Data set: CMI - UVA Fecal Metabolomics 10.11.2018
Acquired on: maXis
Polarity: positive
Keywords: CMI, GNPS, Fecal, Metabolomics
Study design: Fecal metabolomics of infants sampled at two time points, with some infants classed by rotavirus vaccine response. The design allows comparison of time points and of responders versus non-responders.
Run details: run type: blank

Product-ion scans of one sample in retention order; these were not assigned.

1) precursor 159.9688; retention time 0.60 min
ABUNDANT, 40-100%: 97.9677, 131.9753, 141.9598, 159.9691. LESS ABUNDANT, 10-40%: 84.9595, 90.9466, 107.0835, 113.9619, 119.0160, 130.9686, 141.0830, 148.9813. LOW ABUNDANCE, 0-10%: 99.9626, 114.9730, 120.9796, 129.9651, 140.9412, 142.9909.

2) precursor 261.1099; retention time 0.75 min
ABUNDANT, 40-100%: 261.1125. LESS ABUNDANT, 10-40%: 135.9439, 176.9850, 242.9202. LOW ABUNDANCE, 0-10%: 81.0719, 105.0367, 136.9379, 173.1541, 174.9888, 187.0414, 201.9950, 237.0379.

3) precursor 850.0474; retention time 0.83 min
ABUNDANT, 40-100%: 808.0004. LESS ABUNDANT, 10-40%: 675.9759, 808.9889. LOW ABUNDANCE, 0-10%: 166.9576, 169.9526, 215.8847, 228.9077, 233.0815, 245.9319, 246.9215, 248.9180, 411.9929, 431.9463, 509.8668, 543.9719, 655.9460, 693.9811, 850.0471.

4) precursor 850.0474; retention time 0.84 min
ABUNDANT, 40-100%: 808.0039. LESS ABUNDANT, 10-40%: 655.9727, 675.9935, 809.0031. LOW ABUNDANCE, 0-10%: 82.9529, 167.9375, 173.9933, 208.9205, 228.9145, 236.9592, 299.9216, 309.7003, 320.9191, 348.9764, 415.8775, 523.9622, 809.9950, 850.0403.

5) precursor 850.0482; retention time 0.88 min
ABUNDANT, 40-100%: 807.9999. LESS ABUNDANT, 10-40%: 185.9518, 227.9253, 228.9079, 675.9883, 809.0050. LOW ABUNDANCE, 0-10%: 169.0180, 172.9651, 212.9159, 233.0811, 243.9396, 245.9350, 246.9228, 307.9522, 543.9520, 583.9787, 695.0230, 722.3717.

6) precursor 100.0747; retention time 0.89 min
ABUNDANT, 40-100%: 100.0736. LESS ABUNDANT, 10-40%: 82.0656, 98.0146.

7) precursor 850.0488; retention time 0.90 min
ABUNDANT, 40-100%: 808.0009. LESS ABUNDANT, 10-40%: 543.9510, 675.9841, 808.9937, 850.0469. LOW ABUNDANCE, 0-10%: 166.0218, 169.9405, 206.9251, 225.9323, 227.9223, 228.9094, 250.9149, 256.9703, 299.9308, 375.9569, 407.0388, 530.3135, 634.3581.

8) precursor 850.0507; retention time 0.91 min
ABUNDANT, 40-100%: 808.0037. LESS ABUNDANT, 10-40%: 227.9253, 410.7796, 452.9380, 809.0134, 810.0068, 850.0563. LOW ABUNDANCE, 0-10%: 185.9564, 245.9447, 253.0145, 260.0010, 283.0200, 330.9668, 348.9695, 543.9437, 675.9878, 693.9954, 807.7046.

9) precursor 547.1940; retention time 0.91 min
ABUNDANT, 40-100%: 233.0774, 337.1049. LESS ABUNDANT, 10-40%: 197.0120, 338.1091, 339.1154. LOW ABUNDANCE, 0-10%: 115.9588, 160.9893, 254.8237, 263.0427, 336.0707, 336.8872, 340.2292, 346.9203, 397.1276, 408.9941, 410.3302, 439.9052, 442.8828.

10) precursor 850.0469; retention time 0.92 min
ABUNDANT, 40-100%: 807.9996. LESS ABUNDANT, 10-40%: 227.9272, 243.9408, 808.9933, 850.0469. LOW ABUNDANCE, 0-10%: 212.9148, 226.0133, 233.0796, 245.9365, 248.9220, 358.9367, 359.9433, 388.9823, 431.9508, 471.9658, 497.9806, 655.9701, 675.9827.

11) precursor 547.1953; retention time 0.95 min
ABUNDANT, 40-100%: 337.1071. LESS ABUNDANT, 10-40%: 213.8207, 338.1113. LOW ABUNDANCE, 0-10%: 100.9856, 157.0031, 161.0087, 196.9207, 233.0533, 256.1670, 283.0253, 283.8526, 336.0958, 337.0541, 339.1107, 374.0635, 408.0794, 433.8005, 486.0462.

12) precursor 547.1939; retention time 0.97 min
ABUNDANT, 40-100%: 337.1074. LESS ABUNDANT, 10-40%: 233.0771, 338.1070. LOW ABUNDANCE, 0-10%: 136.0626, 150.0629, 187.0293, 249.0826, 287.1100, 294.9977, 339.1037, 355.1153, 385.7525, 392.8005, 399.0841, 400.0832, 403.0414, 417.1122, 438.9478.

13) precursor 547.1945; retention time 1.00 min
ABUNDANT, 40-100%: 337.1058. LESS ABUNDANT, 10-40%: 228.9217, 233.0782, 338.1115, 339.0739. LOW ABUNDANCE, 0-10%: 105.0362, 115.9583, 117.9575, 209.0426, 215.0226, 255.9167, 267.0375, 371.1086, 384.4733, 397.9805, 406.0164, 469.7898, 541.9817.

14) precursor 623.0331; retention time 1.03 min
ABUNDANT, 40-100%: 227.9268, 245.9354, 331.9533, 623.0323. LESS ABUNDANT, 10-40%: 186.9632, 207.9577, 212.9162, 228.9091, 229.9188, 243.9400, 250.9104, 267.9445, 269.9345, 287.9450, 351.9610, 413.9739, 476.0102, 558.0226.

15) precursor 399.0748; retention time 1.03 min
ABUNDANT, 40-100%: 179.0043, 337.1072, 399.0781. LESS ABUNDANT, 10-40%: 86.0935, 105.0286, 149.0571, 149.9888, 172.9039, 238.0491, 243.0640, 260.9689, 286.0639, 303.0266, 327.1687, 331.2150, 338.1054, 385.8672, 389.1023.

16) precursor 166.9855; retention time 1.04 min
ABUNDANT, 40-100%: 84.9585. LESS ABUNDANT, 10-40%: 100.9893, 102.9691, 105.0300, 109.0260, 111.0440, 116.9840, 120.0842, 121.0859, 123.1156, 125.9821, 131.0462, 143.9969, 148.9786, 163.0293, 166.9816. LOW ABUNDANCE, 0-10%: 93.0680, 119.9430.

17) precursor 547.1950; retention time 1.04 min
ABUNDANT, 40-100%: 233.0797, 337.1058. LESS ABUNDANT, 10-40%: 159.0645, 160.9903, 203.9137, 235.0796, 248.9004, 282.8543, 283.1850, 292.8215, 337.8401, 338.1035, 370.8874, 427.9699. LOW ABUNDANCE, 0-10%: 153.0066, 228.9842, 232.9790, 415.1162.

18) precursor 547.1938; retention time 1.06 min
ABUNDANT, 40-100%: 337.1089. LESS ABUNDANT, 10-40%: 196.9856, 233.0757, 307.2192, 338.1082. LOW ABUNDANCE, 0-10%: 145.0156, 149.0922, 168.9460, 179.0015, 184.8609, 196.9182, 234.0755, 249.0409, 257.9751, 349.1102, 418.1008, 426.9723, 431.0152.

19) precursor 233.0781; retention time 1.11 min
ABUNDANT, 40-100%: 84.9587, 233.0766. LESS ABUNDANT, 10-40%: 77.0365, 99.0430, 143.9959, 163.0220, 186.0573, 208.9728. LOW ABUNDANCE, 0-10%: 95.0476, 100.9866, 125.9880, 178.9820, 182.9019, 185.0977, 190.9667, 202.8609, 211.9619, 213.0324.

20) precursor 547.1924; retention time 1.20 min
ABUNDANT, 40-100%: 337.1052. LESS ABUNDANT, 10-40%: 233.0752, 338.1078. LOW ABUNDANCE, 0-10%: 226.9307, 232.0871, 234.0834, 240.8329, 256.0443, 337.2045, 345.4141, 400.2851, 419.1741, 441.0751, 441.7392, 449.9970, 465.8906.

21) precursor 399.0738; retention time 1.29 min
ABUNDANT, 40-100%: 337.1032, 399.0769. LESS ABUNDANT, 10-40%: 117.0005, 149.0588, 160.9901, 179.0089, 189.0377, 197.0087, 198.8838, 223.0249, 244.8871, 267.0507, 311.1779, 320.8861, 331.2121, 334.9238, 338.1051, 389.0910.

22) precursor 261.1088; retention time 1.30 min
ABUNDANT, 40-100%: 84.9588, 90.0534, 98.9714, 117.9645, 137.1311, 153.9526, 159.9430, 159.9686, 173.0128, 176.9806, 178.0354, 178.9486, 184.9911, 205.0245, 218.9570, 219.9895, 228.0020, 245.0343.

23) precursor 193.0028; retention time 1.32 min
ABUNDANT, 40-100%: 84.9603, 135.0443, 183.0148. LESS ABUNDANT, 10-40%: 100.9948, 104.0293, 120.0814, 128.9403, 131.9298, 147.0131, 149.0237, 150.0621, 164.9845, 165.0042, 167.0161, 174.9872, 176.0398, 177.0114, 192.9989.

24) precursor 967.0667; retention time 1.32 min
ABUNDANT, 40-100%: 922.0045. LESS ABUNDANT, 10-40%: 229.9229, 303.9959, 922.3309, 922.9959. LOW ABUNDANCE, 0-10%: 212.9117, 231.9679, 306.3551, 317.9360, 319.9257, 356.8634, 380.8254, 565.9557, 591.7532, 591.8533, 777.9441, 808.0514, 923.0443.

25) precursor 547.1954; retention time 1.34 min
ABUNDANT, 40-100%: 337.1062. LESS ABUNDANT, 10-40%: 233.0781, 338.1099. LOW ABUNDANCE, 0-10%: 111.9784, 165.9962, 167.9377, 183.0979, 230.8392, 240.8829, 269.0372, 294.0787, 339.0307, 339.1063, 339.9379, 380.0144, 388.9371, 409.8558, 449.9631.

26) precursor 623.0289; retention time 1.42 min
ABUNDANT, 40-100%: 229.9206, 243.9409, 245.9365, 246.9180, 309.9545, 331.9486, 351.9585, 413.9792, 540.0099, 623.0376. LESS ABUNDANT, 10-40%: 227.9248, 232.9211, 247.9303, 248.9166, 288.9316, 290.9286, 393.9698, 455.9926.

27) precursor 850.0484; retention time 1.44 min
ABUNDANT, 40-100%: 808.0012. LESS ABUNDANT, 10-40%: 228.9146, 675.9852, 809.0143. LOW ABUNDANCE, 0-10%: 227.9211, 233.0807, 235.9784, 242.9521, 245.8076, 256.9658, 268.9558, 339.9322, 388.9956, 446.0892, 554.0001, 651.8018, 676.9788, 850.0556.

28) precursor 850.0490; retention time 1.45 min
ABUNDANT, 40-100%: 808.0049. LESS ABUNDANT, 10-40%: 175.9858, 245.9369, 675.9776, 809.0031, 850.0383. LOW ABUNDANCE, 0-10%: 151.0061, 165.9426, 167.9440, 173.9933, 225.9295, 227.9249, 233.0731, 250.9099, 267.9636, 306.9739, 328.9659, 635.3405.

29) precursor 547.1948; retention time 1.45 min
ABUNDANT, 40-100%: 337.1032. LESS ABUNDANT, 10-40%: 233.0793, 338.1091. LOW ABUNDANCE, 0-10%: 179.0033, 202.1064, 233.0422, 240.9470, 267.0526, 268.9630, 270.9359, 285.0655, 306.9636, 407.0627, 437.2922, 449.3135, 462.1128.

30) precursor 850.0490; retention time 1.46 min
ABUNDANT, 40-100%: 808.0010. LESS ABUNDANT, 10-40%: 227.9307, 675.9808, 808.9972, 850.0454. LOW ABUNDANCE, 0-10%: 228.9053, 230.9290, 243.9422, 246.9209, 300.9267, 449.9525, 452.9328, 523.9538, 563.9487, 583.9731, 691.7350, 723.9042, 810.0180.

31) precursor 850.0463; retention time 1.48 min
ABUNDANT, 40-100%: 807.9989. LESS ABUNDANT, 10-40%: 233.0695, 809.0096. LOW ABUNDANCE, 0-10%: 149.9396, 245.9410, 367.9964, 374.8854, 431.9533, 655.9719, 675.9841, 808.9350.

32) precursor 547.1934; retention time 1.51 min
ABUNDANT, 40-100%: 337.1079. LESS ABUNDANT, 10-40%: 174.9914, 207.9224, 219.0179, 226.8555, 233.0781, 329.2017, 338.0997, 338.1283, 387.2038, 396.0609, 403.4567. LOW ABUNDANCE, 0-10%: 279.0016, 354.9751, 363.0643, 432.8141, 446.8295, 447.9743.

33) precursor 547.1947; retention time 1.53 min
ABUNDANT, 40-100%: 337.1035, 338.1088. LESS ABUNDANT, 10-40%: 129.9711, 233.0811, 291.9389, 483.0730. LOW ABUNDANCE, 0-10%: 202.9332, 235.1277, 247.1333, 336.9627, 337.0546, 337.2323, 339.1223, 349.0083, 386.2311, 395.0989, 482.0031, 507.5023.

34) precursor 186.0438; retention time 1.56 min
ABUNDANT, 40-100%: 84.9598. LESS ABUNDANT, 10-40%: 102.9718, 125.0582, 143.9962. LOW ABUNDANCE, 0-10%: 74.9759, 78.9477, 97.0695, 116.9463, 116.9697, 117.9780, 132.9346, 143.9551, 151.0904, 161.9422, 161.9695, 162.0125, 169.0895, 179.9878.

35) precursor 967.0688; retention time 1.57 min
ABUNDANT, 40-100%: 922.0011. LESS ABUNDANT, 10-40%: 142.9608, 246.9219, 406.0284, 565.9565, 780.8525, 923.0176. LOW ABUNDANCE, 0-10%: 229.9202, 247.9525, 330.8750, 419.2234, 419.8929, 451.9500, 557.7045, 655.5851, 655.9658, 677.9780, 922.5436.

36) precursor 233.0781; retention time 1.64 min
ABUNDANT, 40-100%: 233.0782. LESS ABUNDANT, 10-40%: 84.9597, 125.9882, 146.9991, 215.0208. LOW ABUNDANCE, 0-10%: 112.9878, 116.9646, 131.9723, 132.9268, 143.0339, 144.0015, 144.9548, 149.9381, 162.0102, 175.9875, 182.0438, 186.0086, 190.9609.

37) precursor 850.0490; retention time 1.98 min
ABUNDANT, 40-100%: 808.0014. LESS ABUNDANT, 10-40%: 175.9872, 183.9570, 228.9129, 245.9365, 655.9625, 809.0038, 850.0613. LOW ABUNDANCE, 0-10%: 164.9691, 176.9942, 227.9211, 230.9233, 243.9382, 248.9146, 254.9714, 267.9433, 359.9417, 675.9709.

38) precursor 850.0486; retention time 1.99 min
ABUNDANT, 40-100%: 807.9977. LESS ABUNDANT, 10-40%: 319.9298, 451.9528, 675.9795, 809.0094, 850.0375. LOW ABUNDANCE, 0-10%: 151.0088, 174.9481, 182.9715, 183.9496, 185.9541, 243.9427, 245.9334, 247.9264, 254.9753, 271.9238, 299.9313, 807.9208.

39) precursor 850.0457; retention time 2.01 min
ABUNDANT, 40-100%: 808.0052. LESS ABUNDANT, 10-40%: 675.9900, 808.9999. LOW ABUNDANCE, 0-10%: 124.9953, 153.9838, 155.9809, 165.9419, 175.9901, 226.9154, 227.9243, 228.9069, 234.9658, 245.9340, 247.9319, 288.0036, 319.9278, 431.9431, 465.9795.

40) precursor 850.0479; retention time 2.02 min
ABUNDANT, 40-100%: 808.0005. LESS ABUNDANT, 10-40%: 808.9967, 850.0355. LOW ABUNDANCE, 0-10%: 171.9957, 227.9216, 248.9203, 261.8641, 299.0932, 341.0231, 344.9398, 563.9625, 655.9781, 675.9881, 692.8651, 756.8888.

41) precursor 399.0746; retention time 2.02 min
ABUNDANT, 40-100%: 337.1064, 399.0724. LESS ABUNDANT, 10-40%: 105.0322, 133.9771, 145.8759, 149.0626, 160.9894, 179.0037, 182.0483, 184.0071, 197.0158, 269.0252, 324.9454, 329.2116, 338.1084, 371.0721, 372.1236, 389.1029.

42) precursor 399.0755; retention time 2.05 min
ABUNDANT, 40-100%: 197.0114, 337.1050, 399.0716. LESS ABUNDANT, 10-40%: 105.0339, 112.9904, 179.0045, 215.0176, 221.0100, 267.0460, 286.0673, 288.0122, 295.9728, 303.1084, 313.2028, 338.1053, 357.4238, 389.0839, 390.0999.

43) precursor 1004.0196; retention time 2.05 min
ABUNDANT, 40-100%: 943.9923. LESS ABUNDANT, 10-40%: 83.0220, 84.9594, 310.0481, 541.5229, 790.9957, 944.9912. LOW ABUNDANCE, 0-10%: 84.0785, 142.0467, 227.8560, 449.7989, 474.4837, 509.8797, 523.9203, 621.1940, 901.9988, 922.0082, 943.8723.

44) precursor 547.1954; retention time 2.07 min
ABUNDANT, 40-100%: 337.1030. LESS ABUNDANT, 10-40%: 227.0394, 233.0836, 278.9754, 314.0010, 338.0768, 412.7758. LOW ABUNDANCE, 0-10%: 105.0342, 151.0070, 160.9912, 167.0224, 268.9963, 332.9743, 343.4124, 343.8979, 361.0664, 404.0729, 414.0562.

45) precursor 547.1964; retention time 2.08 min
ABUNDANT, 40-100%: 337.1082. LESS ABUNDANT, 10-40%: 338.1115, 389.0893. LOW ABUNDANCE, 0-10%: 94.0938, 140.9972, 143.0005, 149.0463, 163.0753, 166.9428, 184.9374, 233.0655, 234.0908, 337.0641, 338.0654, 378.9732, 386.9499, 395.9752, 407.0691.

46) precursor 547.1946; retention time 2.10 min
ABUNDANT, 40-100%: 337.1052. LESS ABUNDANT, 10-40%: 105.0323, 131.9732, 140.9880, 199.0477, 230.0975, 233.0756, 234.0807, 282.9576, 338.1122, 357.0088, 389.9664, 400.2463, 406.9441. LOW ABUNDANCE, 0-10%: 160.9886, 164.0774, 265.0150, 387.7883.

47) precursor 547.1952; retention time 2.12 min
ABUNDANT, 40-100%: 337.1042. LESS ABUNDANT, 10-40%: 233.0773, 234.0772, 337.0646, 338.1054, 522.2995. LOW ABUNDANCE, 0-10%: 130.8916, 267.9514, 306.9427, 323.9477, 348.9822, 435.4872, 449.6740, 472.8162, 505.2723, 514.3406, 515.4977, 520.1628.

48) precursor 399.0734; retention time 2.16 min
ABUNDANT, 40-100%: 337.1047. LESS ABUNDANT, 10-40%: 105.0341, 149.0607, 172.9790, 219.0180, 285.0693, 331.1998, 370.8546, 389.0924. LOW ABUNDANCE, 0-10%: 140.9904, 164.9634, 175.1169, 221.0405, 228.8958, 266.9984, 356.8213, 371.0927, 375.9175.

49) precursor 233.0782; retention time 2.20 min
ABUNDANT, 40-100%: 233.0759. LESS ABUNDANT, 10-40%: 84.9589, 142.9991. LOW ABUNDANCE, 0-10%: 132.9533, 135.0712, 143.9955, 145.0196, 146.9997, 157.9947, 160.0195, 163.0739, 177.0085, 177.0362, 197.1183, 205.0358, 207.0200, 208.9725, 223.0452.

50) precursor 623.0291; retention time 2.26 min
ABUNDANT, 40-100%: 227.9234, 245.9396, 246.9199, 309.9495, 331.9505, 477.9876, 623.0351. LESS ABUNDANT, 10-40%: 125.9903, 225.9331, 228.9128, 243.9408, 254.9303, 270.9272, 274.9230, 285.9526, 287.9489, 311.9433, 540.0092.

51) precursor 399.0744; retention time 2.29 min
ABUNDANT, 40-100%: 215.0214, 337.1013, 399.0765. LESS ABUNDANT, 10-40%: 75.9839, 84.9580, 105.0328, 197.0138, 223.0522, 291.1588, 295.0475, 303.1171, 338.1071, 349.3318, 355.1962, 371.2069, 373.4238, 389.0953, 396.9096.

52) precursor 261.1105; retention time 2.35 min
ABUNDANT, 40-100%: 261.1069. LESS ABUNDANT, 10-40%: 84.9599, 138.0527, 141.9566, 196.9073, 196.9372, 201.9579, 215.0574, 245.0633. LOW ABUNDANCE, 0-10%: 83.0464, 211.9602, 228.8203, 232.0305, 258.9641.

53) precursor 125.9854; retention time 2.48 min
ABUNDANT, 40-100%: 84.9597. LESS ABUNDANT, 10-40%: 102.9693. LOW ABUNDANCE, 0-10%: 84.0219, 84.9271, 99.0004, 100.9674, 109.0296, 109.1001, 110.0226, 114.0247, 116.9714.

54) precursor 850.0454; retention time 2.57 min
ABUNDANT, 40-100%: 808.0024. LESS ABUNDANT, 10-40%: 227.9307, 809.0005, 850.0516. LOW ABUNDANCE, 0-10%: 175.9891, 228.9081, 248.9160, 251.9901, 270.9771, 304.9201, 318.9261, 401.9444, 523.9586, 563.9618, 589.0041, 675.9880, 676.9824, 810.0331.

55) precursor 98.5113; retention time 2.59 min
ABUNDANT, 40-100%: 87.0047. LESS ABUNDANT, 10-40%: 76.0177, 82.0115, 82.9685, 85.0210, 96.9954.

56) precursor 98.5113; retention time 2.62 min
ABUNDANT, 40-100%: 87.0046, 96.0086. LESS ABUNDANT, 10-40%: 77.9978, 85.0280, 90.9460, 90.9860.

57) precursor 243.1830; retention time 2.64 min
ABUNDANT, 40-100%: 102.0911, 243.1832. LESS ABUNDANT, 10-40%: 123.1139. LOW ABUNDANCE, 0-10%: 81.0666, 84.0798, 128.1066, 157.0182, 193.1359, 215.0243, 215.1474.

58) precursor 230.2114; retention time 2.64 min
ABUNDANT, 40-100%: 230.2147. LESS ABUNDANT, 10-40%: 84.0781, 84.9600, 90.0757, 116.0710, 128.9512, 130.1240, 149.0156, 149.0459, 149.0595, 161.9915, 167.1078, 174.1479, 181.0374, 186.0261, 188.1084, 190.9867, 215.0248.

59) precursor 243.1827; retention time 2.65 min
ABUNDANT, 40-100%: 102.0902, 243.1829. LESS ABUNDANT, 10-40%: 105.0327, 123.1161, 124.1205, 150.0023, 152.0392, 159.9706, 178.0445, 193.1393, 204.0528, 219.0650. LOW ABUNDANCE, 0-10%: 99.0774, 131.9702, 143.0053, 175.0588, 176.0352, 220.0113.

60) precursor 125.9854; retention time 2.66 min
ABUNDANT, 40-100%: 84.9585. LESS ABUNDANT, 10-40%: 101.0162, 113.1219, 115.0292. LOW ABUNDANCE, 0-10%: 105.0394, 110.9727, 111.0385.

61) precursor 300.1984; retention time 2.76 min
ABUNDANT, 40-100%: 193.1380. LESS ABUNDANT, 10-40%: 84.0789, 99.0437, 102.0905, 123.1158, 159.0687, 202.1077, 206.1535, 256.0916, 300.1967. LOW ABUNDANCE, 0-10%: 86.0225, 87.0412, 95.0841, 131.0488, 145.0489, 184.0995, 192.0030, 221.0694.

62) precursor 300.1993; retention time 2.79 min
ABUNDANT, 40-100%: 102.0896, 193.1391. LESS ABUNDANT, 10-40%: 84.0797, 95.0907, 99.0422, 101.0254, 103.0907, 123.0773, 127.0378, 134.0549, 159.0659, 159.9623, 160.0788, 189.0436, 198.0193, 202.1043, 204.1102, 275.0184.

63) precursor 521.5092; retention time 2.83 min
ABUNDANT, 40-100%: 507.4957. LESS ABUNDANT, 10-40%: 89.0574, 163.0242, 178.9946, 183.0305, 197.0079, 202.9482, 206.0262, 236.9920, 244.0824, 247.9359, 314.9635, 345.0735, 365.1344, 395.9882, 409.0426, 450.4692, 451.4981.

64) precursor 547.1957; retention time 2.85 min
ABUNDANT, 40-100%: 337.1056. LESS ABUNDANT, 10-40%: 126.8745, 165.0249, 213.1167, 233.0801, 267.1649, 271.1133, 301.0683, 303.0977, 319.9931, 336.8332, 344.0580, 353.0615, 445.0517, 451.9956, 478.0052, 507.5024, 527.5035.

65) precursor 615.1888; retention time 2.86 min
ABUNDANT, 40-100%: 337.1046. LESS ABUNDANT, 10-40%: 301.0745, 338.1097.

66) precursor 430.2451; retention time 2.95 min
ABUNDANT, 40-100%: 216.1238, 430.2488. LESS ABUNDANT, 10-40%: 123.1144, 176.0919. LOW ABUNDANCE, 0-10%: 84.0796, 102.0903, 115.0384, 177.0504, 217.1281, 242.1377, 261.1038.

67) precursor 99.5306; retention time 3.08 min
ABUNDANT, 40-100%: 88.0230, 96.0085, 97.0108. LESS ABUNDANT, 10-40%: 79.0538, 85.0251, 87.0035, 98.0194.

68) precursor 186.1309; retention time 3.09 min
ABUNDANT, 40-100%: 163.1141. LESS ABUNDANT, 10-40%: 77.0074, 79.0202, 84.9572, 111.0439, 115.9794, 117.9812, 127.0771, 127.0927, 141.0889, 154.0527, 157.0855, 161.9657, 162.0593, 162.9914, 163.0863, 171.1017, 181.1197.

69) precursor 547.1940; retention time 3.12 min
ABUNDANT, 40-100%: 337.1052. LESS ABUNDANT, 10-40%: 233.0789, 338.1066. LOW ABUNDANCE, 0-10%: 179.0012, 498.4876, 526.5067.

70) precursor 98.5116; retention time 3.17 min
ABUNDANT, 40-100%: 87.0035, 96.0107. LESS ABUNDANT, 10-40%: 76.0160.

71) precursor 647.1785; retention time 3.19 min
ABUNDANT, 40-100%: 333.0629, 334.0670, 337.1066. LESS ABUNDANT, 10-40%: 335.0629, 338.1114.

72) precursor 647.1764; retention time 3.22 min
ABUNDANT, 40-100%: 337.1025. LESS ABUNDANT, 10-40%: 333.0658, 334.0674. LOW ABUNDANCE, 0-10%: 149.0585, 338.1109.

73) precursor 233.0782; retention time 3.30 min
ABUNDANT, 40-100%: 233.0804. LESS ABUNDANT, 10-40%: 105.0338, 106.0374, 158.0577. LOW ABUNDANCE, 0-10%: 86.0952, 115.0770, 119.0010, 131.0433, 159.0122, 160.9524, 160.9987, 172.0308, 173.0301, 176.9692, 184.0035, 209.0334, 215.0202.

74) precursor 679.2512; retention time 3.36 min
ABUNDANT, 40-100%: 337.1036, 365.1346. LESS ABUNDANT, 10-40%: 366.1399. LOW ABUNDANCE, 0-10%: 105.0290, 160.9936, 198.9749, 219.0011, 228.8965, 267.0451, 286.0273, 371.0921, 393.1409, 396.4731, 407.0515, 526.1196, 538.0672, 630.7960, 639.1193.
